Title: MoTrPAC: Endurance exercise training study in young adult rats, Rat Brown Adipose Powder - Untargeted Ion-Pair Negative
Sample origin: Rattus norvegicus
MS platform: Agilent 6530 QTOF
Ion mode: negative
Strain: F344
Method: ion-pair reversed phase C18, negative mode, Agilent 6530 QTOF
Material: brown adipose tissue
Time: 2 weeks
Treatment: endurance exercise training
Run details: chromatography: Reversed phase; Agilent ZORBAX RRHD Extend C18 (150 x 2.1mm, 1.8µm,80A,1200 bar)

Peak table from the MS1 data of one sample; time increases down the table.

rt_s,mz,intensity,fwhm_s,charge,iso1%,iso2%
404,1073.039,4.2e3,4,-,-,-
404,1167.072,4.0e3,4,-,-,-
404,1013.022,4.0e3,7,-,-,-
404,1104.989,3.4e3,5,-,-,-
404,288.943,3.3e3,8,-,-,-
404,437.057,3.0e3,6,-,-,-
404,764.949,2.9e3,7,-,-,-
404,650.959,2.8e3,9,-,-,-
404,570.281,2.6e3,8,-,-,-
404,1024.980,2.5e3,8,-,-,-
405,570.954,1.2e4,5,-,-,-
405,1179.019,1.1e4,5,1,29,18
405,1163.052,8.6e3,5,1,26,-
405,634.993,8.1e3,7,-,-,-
405,286.947,7.9e3,8,-,-,-
405,1185.035,7.8e3,7,1,35,21
405,1157.036,6.2e3,5,-,-,-
405,813.013,5.7e3,5,-,-,-
405,603.048,5.1e3,6,-,-,-
405,470.899,4.8e3,7,-,-,-
405,1196.991,4.3e3,5,1,47,-
405,574.964,4.2e3,9,-,-,-
405,380.975,3.8e3,6,-,-,-
405,1002.996,3.7e3,5,1,33,-
405,1016.968,3.6e3,9,-,-,-
405,1194.993,3.4e3,8,-,-,-
405,642.914,3.2e3,6,-,-,-
405,656.972,3.0e3,6,-,-,-
405,178.884,3.0e3,27,-,-,-
405,1022.984,2.9e3,10,-,-,-
405,458.961,2.9e3,7,-,-,-
405,830.984,2.7e3,5,-,-,-
405,469.900,2.5e3,6,-,-,-
405,840.942,2.4e3,4,-,-,-
406,914.979,1.2e4,5,1,19,-
406,472.063,1.2e4,6,-,-,-
406,398.940,1.1e4,7,-,-,-
406,742.966,1.0e4,4,1,21,38
406,918.992,9.5e3,7,1,18,15
406,1108.974,9.5e3,4,-,-,-
406,250.973,7.3e3,6,-,-,-
406,1112.987,5.7e3,8,1,30,23
406,400.936,5.0e3,7,-,-,-
406,572.951,4.9e3,5,1,22,-
406,936.962,4.8e3,6,1,28,-
406,828.988,4.6e3,9,-,-,-
406,467.900,4.1e3,6,-,-,-
406,468.900,3.9e3,6,-,-,-
406,822.972,3.8e3,6,-,-,-
406,1001.000,3.2e3,6,-,-,-
406,592.937,3.1e3,7,-,-,-
406,994.985,3.1e3,6,-,-,-
406,1130.958,2.7e3,6,-,-,-
406,464.924,2.7e3,9,-,-,-
406,560.078,2.7e3,5,-,-,-
406,1188.982,2.6e3,7,-,-,-
406,472.902,2.5e3,6,-,-,-
406,363.033,2.4e3,6,-,-,-
406,640.914,2.3e3,5,-,-,-
407,746.978,7.4e3,9,-,-,-
407,341.007,5.6e3,4,-,-,-
407,925.006,5.3e3,9,1,22,-
408,502.987,7.2e3,5,1,24,41
408,940.974,3.3e3,8,-,-,-
409,373.023,9.0e3,7,-,-,-
409,506.997,5.3e3,6,-,-,-
409,752.992,3.0e3,9,-,-,-
409,679.008,2.6e3,7,-,-,-
409,482.103,2.3e3,6,-,-,-
410,367.054,1.2e4,5,-,-,-
410,485.014,1.1e4,7,-,-,-
410,491.031,8.4e3,6,1,23,-
410,435.021,7.9e3,6,1,19,45
410,305.055,6.5e3,5,-,-,-
410,379.039,5.8e3,5,-,-,-
410,261.029,5.4e3,6,-,-,-
410,395.004,4.6e3,5,-,-,-
410,524.970,3.9e3,5,-,-,-
410,611.044,3.8e3,4,-,-,-
410,313.005,3.4e3,5,-,-,-
410,385.052,2.8e3,5,-,-,-
410,352.956,2.7e3,7,-,-,-
411,349.081,7.8e3,5,-,-,-
411,543.078,6.0e3,5,-,-,-
411,457.003,5.2e3,5,-,-,-
411,445.050,4.7e3,5,-,-,-
411,369.050,4.4e3,5,-,-,-
411,265.003,4.0e3,5,-,-,-
411,493.083,3.0e3,4,-,-,-
411,561.050,2.8e3,5,-,-,-
411,459.000,2.7e3,4,-,-,-
411,323.028,2.6e3,5,-,-,-
411,311.072,2.3e3,4,-,-,-
412,866.078,7.1e3,5,-,-,-
412,694.066,6.5e3,7,-,-,-
412,760.101,6.0e3,5,1,27,-
412,844.098,6.0e3,5,-,-,-
412,688.053,5.4e3,6,-,-,-
412,189.040,4.6e3,9,-,-,-
412,218.981,3.9e3,9,-,-,-
412,387.059,3.3e3,4,-,-,-
412,642.065,3.2e3,4,-,-,-
412,882.047,3.0e3,6,-,-,-
412,595.043,2.9e3,11,-,-,-
412,1038.088,2.8e3,8,-,-,-
412,220.978,2.6e3,6,-,-,-
412,318.076,2.4e3,7,-,-,-
412,860.066,2.4e3,6,-,-,-
413,1001.149,1.2e4,5,1,67,34
413,454.087,1.1e4,5,-,-,-
413,979.167,6.1e3,5,-,-,-
413,1017.115,5.8e3,6,1,64,-
413,995.134,5.1e3,5,1,56,-
413,1023.130,4.8e3,6,-,-,-
413,534.010,4.4e3,7,-,-,-
413,580.120,4.2e3,4,-,-,-
413,530.074,4.2e3,7,-,-,-
413,1039.099,4.2e3,6,-,-,-
413,1173.158,3.5e3,6,-,-,-
413,841.093,3.4e3,5,1,54,67
413,792.044,3.1e3,7,1,63,-
413,943.079,3.0e3,6,-,-,-
413,180.842,3.0e3,6,-,-,-
413,1121.107,2.9e3,6,1,65,-
413,801.127,2.9e3,6,-,-,-
413,1195.145,2.9e3,4,1,95,-
413,1189.129,2.8e3,5,1,82,61
413,555.992,2.7e3,8,-,-,-
413,1099.128,2.6e3,6,1,89,-
413,770.062,2.4e3,5,-,-,-
413,536.006,2.4e3,8,-,-,-
413,1096.119,2.2e3,6,-,-,-
414,669.079,1.1e4,5,1,41,52
414,733.117,1.1e4,5,1,25,-
414,1136.218,9.6e3,5,1,48,36
414,598.046,8.5e3,8,1,19,-
414,845.103,7.6e3,6,1,42,-
414,1152.186,7.0e3,5,-,-,-
414,927.112,6.5e3,6,1,30,-
414,1174.168,6.5e3,5,1,43,36
414,1158.199,6.3e3,5,1,55,-
414,588.087,6.0e3,8,1,32,-
414,254.078,5.8e3,4,-,-,-
414,976.163,5.7e3,4,-,-,-
414,143.046,5.5e3,6,-,-,-
414,288.066,5.2e3,6,-,-,-
414,749.084,5.1e3,8,-,-,-
414,895.170,5.0e3,6,-,-,-
414,128.036,4.9e3,7,-,-,-
414,998.144,4.8e3,5,-,-,-
414,902.125,4.4e3,6,1,38,-
414,363.992,4.2e3,8,-,-,-
414,409.983,4.2e3,5,-,-,-
414,1130.199,3.9e3,4,-,-,-
414,344.031,3.9e3,7,-,-,-
414,851.118,3.8e3,7,-,-,-
414,1170.159,3.6e3,4,1,54,72
414,905.131,3.4e3,5,-,-,-
414,1000.141,3.3e3,5,-,-,-
414,978.159,3.3e3,4,-,-,-
414,1154.180,3.1e3,5,-,-,-
414,160.008,3.1e3,7,-,-,-
414,346.056,2.7e3,22,-,-,-
414,863.074,2.7e3,5,-,-,-
414,177.034,2.5e3,6,-,-,-
414,921.098,2.5e3,6,-,-,-
414,739.044,2.3e3,4,-,-,-
415,1037.196,1.2e4,5,1,50,32
415,361.997,9.2e3,8,-,-,-
415,476.075,8.1e3,8,-,-,-
415,1092.008,7.8e3,4,-,-,-
415,1059.176,7.4e3,6,1,53,-
415,427.983,6.6e3,8,1,22,-
415,191.019,6.2e3,5,-,-,-
415,1062.180,6.0e3,5,-,-,-
415,755.099,5.7e3,6,1,27,-
415,966.000,4.9e3,4,-,-,-
415,986.188,4.8e3,5,1,44,-
415,338.066,4.7e3,9,-,-,-
415,629.113,4.4e3,7,-,-,-
415,679.106,4.0e3,6,1,34,-
415,498.102,3.9e3,5,-,-,-
415,383.979,3.9e3,9,-,-,-
415,442.003,3.9e3,10,-,-,-
415,360.012,3.8e3,6,-,-,-
415,924.107,3.6e3,7,-,-,-
415,691.062,3.6e3,6,-,-,-
415,1078.148,3.2e3,6,-,-,-
415,178.844,3.1e3,6,-,-,-
415,771.066,2.9e3,5,-,-,-
415,949.093,2.8e3,6,-,-,-
415,1084.163,2.7e3,4,-,-,-
415,693.057,2.6e3,5,-,-,-
415,1081.157,2.5e3,5,-,-,-
415,431.960,2.4e3,6,-,-,-
415,735.058,2.4e3,4,-,-,-
415,1180.179,2.3e3,5,-,-,-
415,1118.101,2.2e3,6,-,-,-
416,410.061,1.1e4,6,-,-,-
416,350.041,9.8e3,8,1,22,-
416,486.046,9.3e3,7,-,-,-
416,448.018,5.3e3,8,-,-,-
416,391.053,5.3e3,7,-,-,-
416,338.031,4.7e3,6,-,-,-
416,867.087,4.0e3,9,-,-,-
416,620.028,3.4e3,10,-,-,-
416,413.037,3.2e3,7,-,-,-
416,1024.139,3.1e3,6,-,-,-
416,614.012,2.8e3,8,-,-,-
416,524.003,2.8e3,6,-,-,-
416,382.051,2.4e3,13,-,-,-
416,1097.126,2.4e3,5,-,-,-
417,695.089,8.8e3,5,-,-,-
417,752.093,5.0e3,7,1,32,-
417,508.029,3.8e3,8,-,-,-
417,418.068,3.3e3,6,-,-,-
417,517.060,3.2e3,4,-,-,-
417,889.086,2.5e3,4,-,-,-
417,544.034,2.4e3,9,-,-,-
417,265.943,2.3e3,5,-,-,-
418,462.033,6.6e3,4,-,-,-
418,456.019,4.0e3,6,-,-,-
418,617.185,3.6e3,4,-,-,-
418,790.059,2.6e3,7,-,-,-
418,634.048,2.3e3,4,-,-,-
419,423.028,1.1e4,17,1,26,-
419,110.986,7.3e3,6,-,-,-
419,310.102,4.8e3,5,-,-,-
419,304.981,4.5e3,8,-,-,-
419,268.978,3.2e3,8,-,-,-
419,460.134,2.8e3,6,-,-,-
419,308.929,2.6e3,11,-,-,-
419,424.937,2.6e3,10,-,-,-
419,482.114,2.6e3,6,-,-,-
420,446.097,2.2e3,7,-,-,-
421,290.960,6.5e3,9,-,-,-
421,372.961,4.9e3,9,-,-,-
421,255.984,3.3e3,14,-,-,-
421,350.108,3.0e3,8,-,-,-
421,402.957,3.0e3,8,-,-,-
421,378.978,2.4e3,12,-,-,-
421,192.988,2.2e3,8,-,-,-
422,274.991,4.8e3,14,-,-,-
422,296.973,3.9e3,9,-,-,-
422,454.962,3.4e3,10,-,-,-
422,390.933,3.0e3,12,-,-,-
422,556.980,2.5e3,6,-,-,-
422,198.918,2.2e3,16,-,-,-
423,514.981,3.7e3,12,-,-,-
423,318.974,2.6e3,7,-,-,-
423,362.995,2.5e3,19,-,-,-
423,456.996,2.4e3,13,-,-,-
423,472.933,2.2e3,12,-,-,-
423,117.929,2.2e3,13,-,-,-
424,229.012,6.8e3,11,-,-,-
424,236.948,2.5e3,12,-,-,-
424,313.990,2.3e3,8,-,-,-
425,350.978,8.5e3,15,-,-,-
425,432.980,5.1e3,14,-,-,-
425,356.995,4.8e3,14,-,-,-
425,358.948,4.4e3,13,-,-,-
425,100.934,3.7e3,12,-,-,-
425,516.955,3.3e3,9,-,-,-
425,219.978,3.2e3,10,-,-,-
425,434.949,3.0e3,11,-,-,-
425,368.154,2.8e3,13,-,-,-
425,408.983,2.4e3,5,-,-,-
425,518.953,2.3e3,6,-,-,-
425,310.203,2.2e3,13,-,-,-
426,480.986,6.2e3,9,1,24,37
426,132.924,6.0e3,18,-,-,-
426,276.942,4.9e3,13,-,-,-
426,598.958,3.5e3,10,-,-,-
426,335.011,3.0e3,18,-,-,-
426,311.015,2.8e3,8,-,-,-
426,522.961,2.6e3,10,-,-,-
427,61.989,9.8e3,14,-,-,-
427,505.001,6.9e3,8,-,-,-
427,398.982,6.7e3,10,-,-,-
427,463.011,6.1e3,9,-,-,-
427,387.025,6.0e3,9,-,-,-
427,498.987,5.6e3,5,1,23,-
427,305.023,5.0e3,12,-,-,-
427,347.012,3.5e3,5,-,-,-
427,392.966,3.5e3,12,-,-,-
427,474.966,3.4e3,11,-,-,-
427,176.988,3.3e3,8,-,-,-
427,587.005,2.9e3,6,-,-,-
427,143.992,2.8e3,9,-,-,-
427,556.972,2.7e3,8,-,-,-
427,242.966,2.6e3,10,-,-,-
427,520.990,2.2e3,7,-,-,-
427,494.930,2.2e3,7,-,-,-
428,234.976,1.2e4,14,1,8,52
428,381.009,1.1e4,11,-,-,-
428,340.997,9.2e3,9,-,-,-
428,714.166,7.6e3,6,1,30,-
428,374.992,5.9e3,13,-,-,-
428,316.979,5.3e3,15,-,-,-
428,243.028,4.5e3,5,-,-,-
428,115.921,4.3e3,19,-,-,-
428,282.957,3.7e3,9,-,-,-
428,440.962,3.4e3,11,-,-,-
428,119.948,3.3e3,6,-,-,-
428,334.977,2.8e3,12,-,-,-
428,325.029,2.8e3,4,-,-,-
428,429.015,2.3e3,11,-,-,-
429,319.044,1.2e4,14,-,-,-
429,1108.118,3.7e3,3,-,-,-
429,1004.133,2.3e3,4,-,-,-
430,720.054,1.1e4,4,-,-,-
430,774.094,9.6e3,4,1,25,-
430,922.131,9.1e3,11,1,33,-
430,782.059,9.1e3,4,-,-,-
430,747.079,8.1e3,3,-,-,-
430,178.018,5.7e3,4,-,-,-
430,906.135,5.3e3,4,1,34,-
430,1086.137,4.7e3,6,1,45,-
430,856.097,3.9e3,4,-,-,-
430,962.593,2.8e3,9,-,-,-
430,969.184,2.7e3,9,-,-,-
431,892.120,7.0e3,7,1,33,25
431,1013.634,3.8e3,9,-,-,-
431,764.035,3.3e3,10,-,-,-
431,681.076,2.6e3,10,2,65,-
432,408.012,4.1e3,8,-,-,-
432,60.267,2.9e3,4,-,-,-
433,99.118,3.8e3,4,-,-,-
433,99.176,2.8e3,4,-,-,-
433,99.310,2.5e3,4,-,-,-
433,356.059,2.5e3,7,-,-,-
433,60.320,2.3e3,4,-,-,-
434,963.156,2.6e3,9,-,-,-
435,1012.631,9.2e3,9,2,81,-
435,951.605,2.4e3,8,1,39,-
435,1014.134,2.2e3,6,-,-,-
436,698.078,9.0e3,10,1,25,43
436,576.030,7.9e3,11,-,-,-
436,638.024,7.2e3,12,1,28,-
436,673.092,4.8e3,10,-,-,-
436,954.615,4.6e3,6,2,86,-
436,559.029,4.4e3,10,-,-,-
436,578.023,3.7e3,13,-,-,-
436,1064.623,3.5e3,5,2,85,-
436,1023.622,3.3e3,6,1,53,-
436,655.994,2.8e3,10,-,-,-
437,720.054,1.1e4,6,1,25,32
437,782.061,9.5e3,6,1,37,-
437,1015.640,8.9e3,5,2,82,-
437,726.041,4.3e3,5,1,29,-
437,793.171,4.1e3,13,1,38,-
437,820.092,3.8e3,12,-,-,-
437,603.049,3.5e3,12,-,-,-
437,613.072,3.3e3,9,-,-,-
437,1026.630,2.6e3,4,-,-,-
437,730.085,2.6e3,7,-,-,-
437,418.969,2.5e3,8,-,-,-
437,804.045,2.5e3,4,-,-,-
438,401.047,2.3e3,12,-,-,-
439,692.112,3.1e3,5,1,31,-
439,1108.116,2.7e3,7,1,47,-
440,425.974,3.4e3,9,-,-,-
440,1023.103,2.4e3,8,-,-,-
441,1007.134,1.1e4,7,1,42,14
441,407.023,8.6e3,7,1,18,-
441,143.992,5.3e3,12,-,-,-
441,420.018,4.5e3,8,-,-,-
441,1127.091,2.3e3,7,-,-,-
441,1029.116,2.3e3,7,-,-,-
442,404.048,9.0e3,8,-,-,-
442,645.096,7.4e3,6,1,21,-
442,421.971,6.1e3,7,-,-,-
442,219.978,4.7e3,14,-,-,-
442,344.027,4.6e3,7,-,-,-
442,385.040,3.4e3,6,-,-,-
443,426.029,8.4e3,8,-,-,-
443,502.016,4.1e3,7,-,-,-
443,508.032,3.6e3,7,-,-,-
443,99.927,3.2e3,30,-,-,-
443,442.003,2.3e3,11,-,-,-
443,429.011,2.3e3,11,-,-,-
444,259.023,6.2e3,12,-,-,-
444,382.014,2.6e3,5,-,-,-
444,277.181,2.6e3,12,-,-,-
444,469.031,2.5e3,9,-,-,-
444,237.952,2.3e3,12,-,-,-
445,480.987,6.2e3,13,1,32,-
445,358.947,5.4e3,10,-,-,-
445,100.934,4.8e3,12,-,-,-
445,456.996,3.5e3,17,-,-,-
446,505.001,9.6e3,11,1,17,-
446,398.983,8.0e3,13,-,-,-
446,276.942,4.8e3,9,-,-,-
446,282.959,3.6e3,9,-,-,-
446,434.952,3.5e3,13,-,-,-
446,438.989,3.1e3,9,-,-,-
446,176.989,3.1e3,14,-,-,-
446,218.007,2.8e3,16,-,-,-
446,464.989,2.5e3,9,-,-,-
447,171.987,7.0e3,8,-,-,-
